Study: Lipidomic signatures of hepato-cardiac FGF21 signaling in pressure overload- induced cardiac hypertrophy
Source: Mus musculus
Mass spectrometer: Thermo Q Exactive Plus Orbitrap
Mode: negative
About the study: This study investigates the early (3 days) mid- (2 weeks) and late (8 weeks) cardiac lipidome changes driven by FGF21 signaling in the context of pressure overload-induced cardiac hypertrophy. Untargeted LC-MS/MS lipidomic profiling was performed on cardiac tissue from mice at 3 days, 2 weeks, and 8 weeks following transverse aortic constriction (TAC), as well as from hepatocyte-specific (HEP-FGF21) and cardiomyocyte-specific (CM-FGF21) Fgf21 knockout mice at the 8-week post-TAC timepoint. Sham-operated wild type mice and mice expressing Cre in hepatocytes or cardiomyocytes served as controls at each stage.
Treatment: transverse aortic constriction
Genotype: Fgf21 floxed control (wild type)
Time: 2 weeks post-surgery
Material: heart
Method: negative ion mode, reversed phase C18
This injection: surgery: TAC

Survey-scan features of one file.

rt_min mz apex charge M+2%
8.48 838.5980 3.9e6 1 14
8.53 761.5350 1.5e6 1 12
8.59 854.5932 1.9e6 1 17
8.62 832.5512 1.7e6 1 16
8.62 798.5452 9.9e5 1 65
8.63 774.5465 2.3e6 1 14
8.66 878.5928 2.2e8 1 16
8.66 775.5977 4.9e6 1 14
8.66 818.5718 1.5e6 1 20
8.66 788.5816 1.1e6 1 15
8.67 868.5650 4.7e5 - -
8.70 722.5141 5.4e7 1 10
8.74 822.4394 1.0e6 1 17
8.75 905.6117 9.7e5 1 -
8.78 904.6084 1.6e6 - -
8.80 752.5240 4.3e6 1 14
8.82 748.5298 3.9e7 1 12
8.82 848.4548 1.1e6 1 25
8.84 778.5616 5.1e7 1 12
8.84 766.5403 1.5e6 1 13
8.88 760.5296 3.1e6 1 14
8.90 814.5979 6.9e5 1 17
8.93 897.4585 4.9e5 - -
9.02 159.9743 4.8e5 - -
9.09 774.5456 7.5e6 1 13
9.12 804.5775 1.1e8 1 13
9.12 698.5141 1.5e7 1 9
9.12 801.6146 5.9e6 1 11
9.12 744.5566 8.2e5 1 12
9.13 798.4406 4.1e5 1 18
9.15 159.9743 5.2e5 - -
9.17 819.5748 4.5e5 - -
9.19 953.5065 4.6e5 1 -
9.19 584.5176 4.6e5 1 -
9.22 728.5246 1.8e6 1 12
9.22 818.5711 7.3e5 - -
9.23 582.5109 5.4e6 1 -
9.23 750.5454 1.8e6 1 14
9.23 159.9744 4.8e5 - -
9.23 186.1026 4.3e5 1 -
